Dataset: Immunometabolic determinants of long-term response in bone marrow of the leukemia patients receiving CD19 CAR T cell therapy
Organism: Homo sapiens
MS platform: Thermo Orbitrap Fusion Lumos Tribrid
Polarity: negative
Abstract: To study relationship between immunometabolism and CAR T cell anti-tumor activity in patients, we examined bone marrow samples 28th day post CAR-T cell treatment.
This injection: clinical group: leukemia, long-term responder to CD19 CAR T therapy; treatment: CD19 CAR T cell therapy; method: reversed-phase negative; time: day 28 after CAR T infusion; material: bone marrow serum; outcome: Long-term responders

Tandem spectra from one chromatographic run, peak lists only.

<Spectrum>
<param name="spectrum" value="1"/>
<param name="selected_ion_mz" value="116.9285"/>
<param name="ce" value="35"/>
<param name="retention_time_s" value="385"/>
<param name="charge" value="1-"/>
<mz_array>73.0291 99.9252 116.9279</mz_array>
<intensity_array>8 100 55</intensity_array>
</Spectrum>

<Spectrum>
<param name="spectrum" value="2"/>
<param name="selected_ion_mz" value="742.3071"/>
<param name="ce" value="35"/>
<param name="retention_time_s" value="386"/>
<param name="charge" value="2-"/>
<mz_array>149.5624 149.5799 149.5886 149.5982 149.6067 149.6164 149.6264 149.6359 149.6451 149.6529 149.6710 166.0616 178.2972 184.0716 241.0936 357.6342 396.3651 473.0214 476.2516 509.6268 554.2706 576.2507 577.2514 702.2868 708.2828 710.2888 710.7825 716.7830 725.2954 725.7900 734.3022 734.8010 735.3007 743.8076 744.3068 1007.4452</mz_array>
<intensity_array>7 7 5 9 18 30 27 18 8 7 5 5 11 15 6 5 4 5 5 5 7 10 13 6 5 5 7 13 9 8 73 30 14 100 37 9</intensity_array>
</Spectrum>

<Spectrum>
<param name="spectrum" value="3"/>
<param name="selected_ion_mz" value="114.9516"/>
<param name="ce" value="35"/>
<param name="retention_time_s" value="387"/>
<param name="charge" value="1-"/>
<mz_array>41.9981 44.9977 47.0020 66.9985 68.9953 71.0136 81.1143 97.9308 101.9558 114.9510</mz_array>
<intensity_array>17 26 31 14 42 9 8 88 9 100</intensity_array>
</Spectrum>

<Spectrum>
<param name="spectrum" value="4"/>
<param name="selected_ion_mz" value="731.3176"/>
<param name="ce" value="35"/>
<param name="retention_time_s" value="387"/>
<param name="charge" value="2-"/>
<mz_array>96.0088 113.0353 127.0509 128.0349 131.0822 166.0617 167.0457 173.1038 178.2935 184.0722 185.0562 241.0936 396.1147 408.1152 443.2358 491.2243 512.2458 554.2672 673.8002 674.3013 689.7863 690.2861 695.7868 696.2867 698.7939 699.2924 704.7918 705.2915 713.3046 713.8010 714.2977 722.3091 722.8105 731.3143 983.4536 984.4553</mz_array>
<intensity_array>2 2 2 3 3 3 2 2 2 12 2 6 2 3 2 2 2 5 2 2 3 3 3 3 2 2 6 5 5 8 5 31 27 100 5 3</intensity_array>
</Spectrum>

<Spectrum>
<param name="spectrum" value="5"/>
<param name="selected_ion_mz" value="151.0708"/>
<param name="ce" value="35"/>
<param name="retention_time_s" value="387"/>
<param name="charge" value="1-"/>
<mz_array>44.9978 46.9266 63.0029 86.0508 88.0665 106.0770 151.0702</mz_array>
<intensity_array>6 3 4 38 100 73 9</intensity_array>
</Spectrum>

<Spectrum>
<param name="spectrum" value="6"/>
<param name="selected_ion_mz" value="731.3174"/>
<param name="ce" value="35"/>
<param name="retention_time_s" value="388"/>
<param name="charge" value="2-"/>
<mz_array>96.0088 113.0353 127.0509 128.0350 131.0822 166.0618 167.0458 173.1041 178.2992 184.0723 185.0562 185.0757 241.0938 408.1156 443.2371 491.7271 512.2457 554.2679 555.2717 674.3019 690.2891 696.2891 696.7864 699.2947 705.2945 705.7953 713.8070 714.3013 714.8015 722.8120 723.3129 723.8136 732.8198 983.4596 984.4586 985.4604</mz_array>
<intensity_array>6 5 8 6 7 9 8 7 9 34 5 6 17 6 5 6 4 12 6 7 6 15 6 5 20 9 15 23 10 100 45 18 51 6 12 5</intensity_array>
</Spectrum>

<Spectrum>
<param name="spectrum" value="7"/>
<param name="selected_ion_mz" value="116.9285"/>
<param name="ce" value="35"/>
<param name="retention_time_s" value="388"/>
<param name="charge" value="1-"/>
<mz_array>73.0290 99.9252 116.9279</mz_array>
<intensity_array>8 100 60</intensity_array>
</Spectrum>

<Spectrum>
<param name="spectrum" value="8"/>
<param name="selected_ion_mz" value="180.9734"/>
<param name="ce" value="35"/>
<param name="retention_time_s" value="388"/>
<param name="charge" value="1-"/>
<mz_array>44.9977 49.0035 68.9953 90.9038 92.9194 92.9933 112.9849 136.9829</mz_array>
<intensity_array>100 27 9 5 22 45 5 19</intensity_array>
</Spectrum>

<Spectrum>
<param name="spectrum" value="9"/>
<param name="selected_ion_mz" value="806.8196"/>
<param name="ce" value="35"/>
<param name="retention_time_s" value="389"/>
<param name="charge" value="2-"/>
<mz_array>125.0352 128.0349 166.0617 167.0457 173.1039 184.0722 241.0937 408.1157 443.2363 494.2358 512.2463 514.1888 554.2676 655.7918 656.2905 664.7966 665.2981 695.7859 696.2868 704.7908 705.2913 718.8068 727.8123 728.3132 739.8178 740.3186 748.8232 749.3248 757.8283 758.3296 797.8119 798.3130 806.8167 965.4456 983.4563 984.4586</mz_array>
<intensity_array>2 2 3 3 2 11 5 2 3 3 2 2 5 3 2 4 2 4 3 4 3 2 3 2 4 3 12 10 41 31 8 7 100 2 6 3</intensity_array>
</Spectrum>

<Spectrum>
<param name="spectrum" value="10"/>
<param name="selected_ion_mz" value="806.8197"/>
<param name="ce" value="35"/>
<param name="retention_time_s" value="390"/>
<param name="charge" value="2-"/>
<mz_array>125.0353 128.0349 166.0617 167.0458 173.1039 184.0722 241.0937 408.1157 443.2363 494.2362 554.2676 555.2706 656.2933 665.2983 696.2875 696.7881 705.2925 705.7935 714.2910 719.3093 728.3147 740.3194 740.8211 749.3247 749.8259 750.3271 758.3298 758.8309 759.3320 798.3133 798.8143 799.3161 808.3204 983.4561 984.4584 985.4612</mz_array>
<intensity_array>4 4 5 4 4 20 9 4 5 4 8 6 4 7 7 4 9 4 4 4 5 7 5 31 16 6 100 51 16 19 11 4 48 5 12 4</intensity_array>
</Spectrum>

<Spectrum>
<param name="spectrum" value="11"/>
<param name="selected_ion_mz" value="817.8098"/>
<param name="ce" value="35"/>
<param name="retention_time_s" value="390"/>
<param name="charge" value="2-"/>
<mz_array>149.6185 166.0615 184.0720 241.0933 408.1151 418.0973 462.2072 494.2354 514.1892 519.2280 534.2277 554.1812 554.2673 576.2495 577.2508 667.2814 675.7869 685.7668 694.7712 706.7770 707.2762 715.7816 716.2826 738.8026 747.8079 750.8088 759.8140 760.3152 768.8190 769.3201 808.8024 809.3036 817.8071 983.4566 1005.4374 1006.4400</mz_array>
<intensity_array>2 2 6 2 2 5 2 2 2 3 2 2 3 10 2 2 2 2 1 3 2 4 2 2 2 1 11 9 46 36 8 9 100 2 6 2</intensity_array>
</Spectrum>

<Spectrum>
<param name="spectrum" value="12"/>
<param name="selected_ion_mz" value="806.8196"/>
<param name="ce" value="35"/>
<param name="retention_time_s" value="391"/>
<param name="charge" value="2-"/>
<mz_array>125.0350 173.1039 178.2892 178.2986 184.0718 185.0755 241.0930 354.1045 443.2355 554.2661 555.2715 656.7932 665.7988 675.7760 684.7835 696.7881 697.2903 705.7939 714.7892 728.8168 740.8222 741.3221 749.8246 750.3287 750.8237 757.8275 758.3278 758.8306 759.3322 759.8327 798.8145 799.3130 808.3205 808.8215 984.4584 985.4621</mz_array>
<intensity_array>4 4 4 24 21 5 8 4 3 5 7 6 7 3 4 6 3 11 6 4 7 3 31 12 3 4 6 100 38 11 18 6 82 28 6 6</intensity_array>
</Spectrum>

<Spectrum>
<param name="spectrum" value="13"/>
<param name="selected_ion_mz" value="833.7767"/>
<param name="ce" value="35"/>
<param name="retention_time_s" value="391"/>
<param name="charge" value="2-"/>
<mz_array>131.0820 173.1038 178.2980 184.0719 241.0928 322.9768 352.0346 362.1029 397.1916 443.2352 494.2354 538.0955 554.2677 579.1143 608.1898 640.7311 745.7696 775.2819 775.7811 776.2815 784.2845 784.7866 785.2874 811.2784 811.7798 812.2707 814.9095 824.2686 824.7670 825.2688 833.7747 983.4504 984.4559 1150.6155 1183.4304 1525.4489</mz_array>
<intensity_array>1 2 12 3 2 1 2 1 1 1 1 1 3 1 2 1 1 4 5 2 9 10 10 2 2 1 1 8 9 5 100 2 1 1 1 1</intensity_array>
</Spectrum>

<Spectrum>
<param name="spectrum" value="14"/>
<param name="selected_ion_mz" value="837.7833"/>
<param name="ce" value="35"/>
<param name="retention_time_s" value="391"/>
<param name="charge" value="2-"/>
<mz_array>167.0452 178.2922 178.3022 184.0716 494.2349 520.1411 540.0943 554.2667 558.1040 740.7650 741.2681 750.2740 761.7741 762.2744 770.7805 771.2795 779.7887 780.2910 781.2499 789.2555 789.7535 790.2543 798.2571 798.7586 799.2603 801.7616 802.2600 810.2632 810.7661 811.2656 819.2725 819.7702 820.2709 828.7753 829.2758 837.7803</mz_array>
<intensity_array>4 17 8 10 8 3 7 4 4 3 3 4 6 5 11 8 6 5 3 4 15 13 6 37 31 4 5 5 25 29 14 100 86 31 17 12</intensity_array>
</Spectrum>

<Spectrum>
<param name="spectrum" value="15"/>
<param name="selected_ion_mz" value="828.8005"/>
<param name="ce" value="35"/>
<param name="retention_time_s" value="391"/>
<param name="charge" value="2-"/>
<mz_array>149.5799 149.5884 149.5970 149.6061 149.6156 149.6258 149.6353 149.6442 149.6525 178.2951 184.0720 241.0935 288.1121 388.5038 418.0971 514.1877 554.1815 554.2693 566.4539 576.2501 614.7519 718.2674 759.3022 770.8024 771.3048 779.8102 780.3118 810.7738 819.2900 819.7862 820.2861 828.7979 1005.4379 1027.4100 1555.5533 1623.2079</mz_array>
<intensity_array>2 2 3 7 11 10 6 3 2 4 5 2 2 2 5 3 4 4 3 8 3 2 3 3 5 48 29 2 3 9 9 100 3 3 2 2</intensity_array>
</Spectrum>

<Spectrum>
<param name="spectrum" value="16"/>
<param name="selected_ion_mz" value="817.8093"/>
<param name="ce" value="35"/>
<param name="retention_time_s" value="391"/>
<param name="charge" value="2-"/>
<mz_array>166.0617 178.2941 184.0718 418.0966 462.2056 514.1889 519.2283 534.2288 554.2669 576.2497 577.2520 676.2925 686.2678 707.2769 716.2823 739.3069 739.8052 760.3151 760.8154 761.3153 768.8179 769.3207 769.8213 770.3217 809.3036 809.8016 810.2957 1006.4399 1007.4398</mz_array>
<intensity_array>3 18 12 7 4 3 4 3 4 12 8 4 5 6 6 5 3 26 12 4 4 100 48 16 20 10 4 9 4</intensity_array>
</Spectrum>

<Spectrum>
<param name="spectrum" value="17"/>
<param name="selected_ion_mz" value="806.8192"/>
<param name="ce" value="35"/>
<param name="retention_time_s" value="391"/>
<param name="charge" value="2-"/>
<mz_array>178.2878 178.2970 184.0718 234.0223 270.3829 323.6721 492.2548 666.7961 706.2946 706.7959 750.3285 759.3331 759.8354 799.3132 808.3204 808.4027 808.7457 808.8231 809.2479 809.3246 986.4630 1142.6350</mz_array>
<intensity_array>6 40 7 3 3 3 3 4 5 3 12 39 11 10 100 3 6 22 5 5 5 4</intensity_array>
</Spectrum>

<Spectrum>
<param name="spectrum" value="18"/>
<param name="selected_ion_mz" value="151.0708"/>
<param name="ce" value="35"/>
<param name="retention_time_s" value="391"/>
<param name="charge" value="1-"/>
<mz_array>44.9978 63.9009 73.8762 86.0508 88.0665 96.1246 106.0769 151.0700</mz_array>
<intensity_array>7 3 4 36 100 3 64 6</intensity_array>
</Spectrum>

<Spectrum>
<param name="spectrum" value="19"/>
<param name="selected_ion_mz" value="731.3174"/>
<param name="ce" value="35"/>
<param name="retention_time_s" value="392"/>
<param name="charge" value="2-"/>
<mz_array>127.0505 128.0345 131.0819 149.6035 149.6134 149.6235 149.6332 149.6423 166.0613 167.0454 173.1036 184.0719 185.0557 241.0929 396.1153 408.1152 491.2229 512.2449 554.2671 673.8005 674.2999 689.7900 690.2856 695.7853 696.2879 698.7910 704.7928 705.2937 713.3044 713.8000 714.2993 722.3100 722.8109 731.3151 983.4590 984.4548</mz_array>
<intensity_array>3 3 3 3 5 6 4 2 4 3 4 13 2 7 3 3 2 3 7 3 3 2 4 5 5 4 9 5 4 8 5 31 27 100 6 3</intensity_array>
</Spectrum>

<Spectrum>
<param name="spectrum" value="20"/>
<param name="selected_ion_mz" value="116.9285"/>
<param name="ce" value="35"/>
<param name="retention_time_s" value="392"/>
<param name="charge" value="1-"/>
<mz_array>71.0498 73.0290 99.9252 116.9279</mz_array>
<intensity_array>3 8 100 54</intensity_array>
</Spectrum>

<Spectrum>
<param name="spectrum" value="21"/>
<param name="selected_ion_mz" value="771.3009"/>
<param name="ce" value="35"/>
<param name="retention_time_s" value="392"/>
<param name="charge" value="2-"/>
<mz_array>96.9693 127.0509 128.0349 131.0822 166.0618 167.0458 173.1040 184.0722 241.0937 408.1156 443.1527 443.2367 494.2359 512.2463 554.2677 674.7768 683.2930 692.2946 692.7946 695.7874 696.2867 701.2993 704.3001 704.7943 705.2926 713.3051 713.8027 714.2916 722.3101 722.8113 762.2935 762.7938 771.2980 965.4453 983.4566 984.4588</mz_array>
<intensity_array>4 2 2 2 3 2 2 11 6 2 2 2 3 2 5 2 2 3 2 3 2 2 2 5 3 13 12 2 49 43 9 8 100 2 7 4</intensity_array>
</Spectrum>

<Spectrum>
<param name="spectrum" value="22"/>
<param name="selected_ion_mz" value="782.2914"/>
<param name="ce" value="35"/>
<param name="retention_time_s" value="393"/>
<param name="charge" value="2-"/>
<mz_array>96.9691 143.6570 178.2914 178.3019 184.0719 241.0940 319.8599 435.1235 443.2359 462.2057 465.1338 483.1426 494.2367 519.2268 534.2273 554.2670 576.2494 577.2462 694.2794 694.7777 703.7882 707.2723 715.7846 716.2857 724.2958 724.7941 733.3002 733.8015 773.2818 773.7841 782.2883 900.0872 1005.4382 1006.4430 1291.1847 1464.3772</mz_array>
<intensity_array>4 2 9 7 5 3 2 3 2 2 3 2 2 3 3 2 10 2 2 2 2 2 2 2 10 9 46 32 8 6 100 2 5 3 2 2</intensity_array>
</Spectrum>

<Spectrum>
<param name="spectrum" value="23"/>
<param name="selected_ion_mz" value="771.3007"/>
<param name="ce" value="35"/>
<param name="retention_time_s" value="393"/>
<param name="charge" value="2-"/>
<mz_array>96.9691 128.0347 131.0820 166.0616 167.0456 173.1037 178.2956 184.0720 241.0935 443.2368 554.2676 555.2700 675.2780 684.2861 692.7967 696.2863 696.7896 704.8000 705.2950 705.7960 713.8060 714.3030 714.8057 722.8112 723.3126 723.8137 762.7938 763.2946 763.7941 772.8019 983.4539 984.4596 985.4641</mz_array>
<intensity_array>9 4 3 6 5 3 11 17 9 4 6 6 3 4 4 5 3 5 9 4 28 18 5 100 52 18 16 12 4 43 3 12 4</intensity_array>
</Spectrum>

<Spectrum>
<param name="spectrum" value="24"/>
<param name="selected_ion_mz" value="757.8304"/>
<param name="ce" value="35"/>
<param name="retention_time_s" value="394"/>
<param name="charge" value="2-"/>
<mz_array>96.0088 113.0353 127.0509 128.0349 131.0822 166.0618 167.0458 173.1040 178.2935 184.0722 185.0563 223.0833 241.0938 298.1151 396.1153 443.2368 484.1788 491.2254 496.1783 512.2465 514.1893 554.2682 679.7783 727.8133 733.8186 734.3193 739.8192 740.3187 742.8242 743.3248 748.8243 749.3253 757.8289 965.4463 983.4569 984.4593</mz_array>
<intensity_array>1 1 2 2 2 3 2 2 1 11 2 1 7 4 1 2 4 1 2 2 3 5 1 1 2 2 3 2 2 3 15 13 100 2 5 2</intensity_array>
</Spectrum>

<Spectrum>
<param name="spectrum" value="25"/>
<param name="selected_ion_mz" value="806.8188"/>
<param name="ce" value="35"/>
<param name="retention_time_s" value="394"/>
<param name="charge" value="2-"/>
<mz_array>125.0349 127.0506 128.0348 166.0614 173.1035 178.2976 184.0719 241.0932 354.1038 408.1160 443.2357 512.2455 554.2667 656.2914 664.7979 665.2962 695.7861 696.2878 704.7900 705.2919 713.7877 718.8049 728.3148 739.8168 740.3162 748.8227 749.3246 757.8281 758.3295 797.8116 798.3129 806.8167 923.4268 965.4442 983.4567 984.4595</mz_array>
<intensity_array>2 2 2 2 2 9 12 4 2 2 3 2 4 2 3 2 3 3 4 3 2 2 3 4 2 12 10 40 33 9 6 100 2 2 7 2</intensity_array>
</Spectrum>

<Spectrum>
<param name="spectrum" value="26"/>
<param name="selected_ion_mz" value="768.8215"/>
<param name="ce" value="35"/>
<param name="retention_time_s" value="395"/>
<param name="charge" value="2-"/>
<mz_array>129.0550 131.0824 166.0615 173.3851 173.9350 178.2944 184.0719 192.2116 220.0699 241.0933 298.1143 400.6216 407.9724 462.2046 484.1776 506.1585 514.1891 519.2286 534.2295 554.2676 576.2491 577.2485 744.8029 753.8156 754.3131 759.8145 760.3146 768.8189 973.7488 1005.4383 1006.4418 1024.0691 1209.0538 1233.1099 1401.3303 1476.1421</mz_array>
<intensity_array>2 3 4 2 2 20 10 2 2 5 3 2 2 4 7 3 5 4 2 3 13 3 3 2 5 14 14 100 2 8 3 2 2 2 2 2</intensity_array>
</Spectrum>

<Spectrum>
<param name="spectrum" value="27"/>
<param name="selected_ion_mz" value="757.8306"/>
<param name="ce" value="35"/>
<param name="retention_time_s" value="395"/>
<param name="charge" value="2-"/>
<mz_array>128.0347 131.0818 166.0614 167.0453 173.1035 178.2928 180.0769 184.0718 185.0559 185.0753 241.0931 298.1145 443.2357 484.1781 485.1806 496.1779 512.2468 514.1885 515.1916 554.2678 555.2698 721.3220 721.8207 722.3168 734.3196 740.3185 740.8182 743.3198 743.8197 749.3240 749.8259 750.3267 759.3316 966.4479 983.4575 984.4583</mz_array>
<intensity_array>7 7 8 8 8 13 6 40 8 6 27 16 6 13 6 6 5 10 7 13 10 10 7 6 11 10 8 14 11 67 37 16 100 6 9 16</intensity_array>
</Spectrum>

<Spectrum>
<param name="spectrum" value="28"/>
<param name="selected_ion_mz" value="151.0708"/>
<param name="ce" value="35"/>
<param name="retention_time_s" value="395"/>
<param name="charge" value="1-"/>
<mz_array>44.9978 74.9960 86.0508 88.0665 106.0770 144.8145 151.0702</mz_array>
<intensity_array>4 4 37 100 64 3 12</intensity_array>
</Spectrum>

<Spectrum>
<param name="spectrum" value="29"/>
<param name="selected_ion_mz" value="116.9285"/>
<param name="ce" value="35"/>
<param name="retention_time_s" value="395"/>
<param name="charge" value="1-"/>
<mz_array>73.0290 99.9252 116.9279</mz_array>
<intensity_array>8 100 55</intensity_array>
</Spectrum>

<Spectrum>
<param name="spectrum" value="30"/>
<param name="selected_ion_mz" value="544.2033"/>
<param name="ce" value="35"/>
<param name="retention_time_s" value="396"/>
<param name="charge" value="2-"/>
<mz_array>96.0084 113.0349 124.0395 127.0504 128.0345 137.0712 141.0661 164.0708 166.0613 167.0453 178.2944 184.0717 185.0558 194.0927 211.0346 221.0921 265.1292 266.1330 283.1396 284.1427 288.1342 332.1240 380.1556 397.1824 443.1553 461.1661 494.1991 512.2097 526.1907 535.1957 535.6962 544.2009 559.1671 576.1924 609.2252 673.2092</mz_array>
<intensity_array>3 2 4 6 11 6 2 6 4 8 4 8 6 3 2 3 27 2 38 2 3 17 2 19 3 6 2 2 3 37 9 100 2 7 3 6</intensity_array>
</Spectrum>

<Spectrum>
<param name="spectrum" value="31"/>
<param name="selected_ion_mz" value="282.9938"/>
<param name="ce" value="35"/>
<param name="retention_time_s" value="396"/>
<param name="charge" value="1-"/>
<mz_array>96.9405 98.9561 114.9510 124.9355 129.0550 142.9458 154.9457 162.9871 165.0028 183.0134 192.9978 208.9925 211.0082 236.9872</mz_array>
<intensity_array>28 39 100 4 21 36 9 9 9 10 4 9 19 8</intensity_array>
</Spectrum>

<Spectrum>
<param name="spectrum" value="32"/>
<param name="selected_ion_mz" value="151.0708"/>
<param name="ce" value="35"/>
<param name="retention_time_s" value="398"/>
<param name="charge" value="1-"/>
<mz_array>44.9978 86.0508 88.0665 106.0770 126.0021 151.0699</mz_array>
<intensity_array>7 35 100 71 3 11</intensity_array>
</Spectrum>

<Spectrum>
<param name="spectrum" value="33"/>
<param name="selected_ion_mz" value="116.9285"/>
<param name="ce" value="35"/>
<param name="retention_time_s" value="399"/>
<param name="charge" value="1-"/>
<mz_array>73.0290 99.9252 116.9279</mz_array>
<intensity_array>7 100 58</intensity_array>
</Spectrum>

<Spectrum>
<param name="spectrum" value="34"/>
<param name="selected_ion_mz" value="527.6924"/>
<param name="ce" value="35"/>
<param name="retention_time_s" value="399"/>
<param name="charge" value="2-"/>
<mz_array>96.0084 104.0345 113.0349 114.0189 127.0504 128.0344 130.0613 149.6005 149.6096 149.6196 149.6293 149.6383 153.0661 166.0611 167.0453 181.0609 184.0717 193.0240 225.0509 227.0774 331.1402 332.1241 389.6371 404.6421 453.1503 479.1930 484.1740 503.6805 504.2237 509.6792 518.6851 519.1861 519.6865 527.6904 536.2133 566.2237</mz_array>
<intensity_array>25 8 9 4 6 14 26 4 7 11 9 4 4 4 11 5 15 4 4 4 3 6 4 5 8 6 4 6 5 9 80 34 7 100 11 5</intensity_array>
</Spectrum>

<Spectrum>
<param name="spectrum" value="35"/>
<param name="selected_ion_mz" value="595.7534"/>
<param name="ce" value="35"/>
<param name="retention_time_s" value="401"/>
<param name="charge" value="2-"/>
<mz_array>96.0088 113.0352 116.0713 124.0400 127.0509 128.0349 130.0617 141.0665 143.0457 160.0722 166.0617 167.0457 173.0926 178.3008 180.0773 184.0722 185.0561 230.1139 240.1346 241.0936 287.1351 298.1150 328.1250 341.1456 346.1356 354.1772 398.1667 413.1743 469.2037 577.7407 586.7455 587.2473 595.7506 809.3439 827.3537 845.3666</mz_array>
<intensity_array>1 1 2 2 3 4 2 1 2 2 6 3 1 1 1 20 3 1 1 2 2 4 1 2 5 1 10 2 1 2 15 3 100 1 4 1</intensity_array>
</Spectrum>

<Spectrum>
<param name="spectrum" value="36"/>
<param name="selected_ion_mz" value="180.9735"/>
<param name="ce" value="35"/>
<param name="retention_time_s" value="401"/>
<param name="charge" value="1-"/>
<mz_array>44.9977 49.0035 68.9953 90.9039 92.9194 92.9932 112.9849 136.9829</mz_array>
<intensity_array>100 24 8 3 20 44 4 17</intensity_array>
</Spectrum>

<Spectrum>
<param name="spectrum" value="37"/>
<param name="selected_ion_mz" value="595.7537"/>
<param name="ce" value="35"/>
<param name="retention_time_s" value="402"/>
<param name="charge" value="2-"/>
<mz_array>96.0087 113.0350 116.0711 124.0398 127.0507 128.0347 130.0615 141.0662 143.0455 160.0722 166.0615 167.0454 178.2952 180.0772 184.0719 185.0559 185.0753 240.1344 241.0932 242.0773 287.1351 298.1149 328.1256 346.1357 347.1384 398.1669 399.1700 413.6763 578.2421 587.2476 587.7490 597.2556 827.3585 828.3591 829.3613 846.3689</mz_array>
<intensity_array>6 11 11 7 14 27 11 7 9 9 34 19 30 8 100 13 17 6 15 6 8 23 7 26 9 43 23 9 14 95 42 21 10 22 7 6</intensity_array>
</Spectrum>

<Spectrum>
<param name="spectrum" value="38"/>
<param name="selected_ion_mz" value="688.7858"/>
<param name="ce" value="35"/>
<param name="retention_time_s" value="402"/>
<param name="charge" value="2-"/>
<mz_array>96.0085 116.0712 124.0396 127.0507 128.0349 166.0613 167.0454 178.0415 178.2957 184.0719 185.0562 210.1870 224.0660 236.1186 241.0932 242.0776 287.1349 310.4625 398.1668 399.1682 406.8683 586.7449 595.7537 617.7368 621.2429 626.7398 627.2441 635.7509 670.7733 671.2741 679.7779 680.2794 688.7831 827.3567 828.3600 1026.2322</mz_array>
<intensity_array>2 3 2 2 3 2 4 2 19 12 3 2 2 2 4 2 4 2 9 3 2 2 3 3 2 7 6 2 5 3 39 28 100 7 3 2</intensity_array>
</Spectrum>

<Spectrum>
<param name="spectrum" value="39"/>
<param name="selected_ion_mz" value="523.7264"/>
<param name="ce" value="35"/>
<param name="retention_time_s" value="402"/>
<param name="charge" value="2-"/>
<mz_array>96.0084 110.0240 116.0709 127.0505 128.0345 139.0504 141.0661 158.0927 166.0612 167.0453 173.0922 178.2926 184.0717 185.0556 185.0752 186.1237 202.0822 230.1133 241.0932 287.1347 341.1451 354.1769 398.1667 399.1692 413.1739 413.6751 422.1797 469.2035 505.7136 514.7189 515.2203 523.7240 827.3558</mz_array>
<intensity_array>7 2 6 6 3 2 2 2 35 3 2 2 52 2 2 2 15 2 2 3 2 2 14 2 7 2 3 2 4 28 8 100 5</intensity_array>
</Spectrum>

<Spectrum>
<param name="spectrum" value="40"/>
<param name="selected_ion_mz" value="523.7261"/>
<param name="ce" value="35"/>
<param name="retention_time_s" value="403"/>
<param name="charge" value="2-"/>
<mz_array>96.0085 116.0708 124.0397 127.0504 128.0344 158.0925 166.0612 167.0452 167.0647 173.0924 174.9554 178.2914 178.3013 184.0717 185.0752 202.0822 203.0851 255.1089 282.8190 287.1348 355.8306 363.4465 398.1665 399.1698 413.6774 414.1776 483.8613 506.2148 515.2202 515.7217 525.2285 743.4127 789.7952 804.4895 828.3586 845.1590</mz_array>
<intensity_array>12 14 5 12 5 5 66 4 11 5 8 19 14 100 25 30 4 4 4 5 4 4 20 14 9 7 4 12 66 19 25 4 5 4 13 4</intensity_array>
</Spectrum>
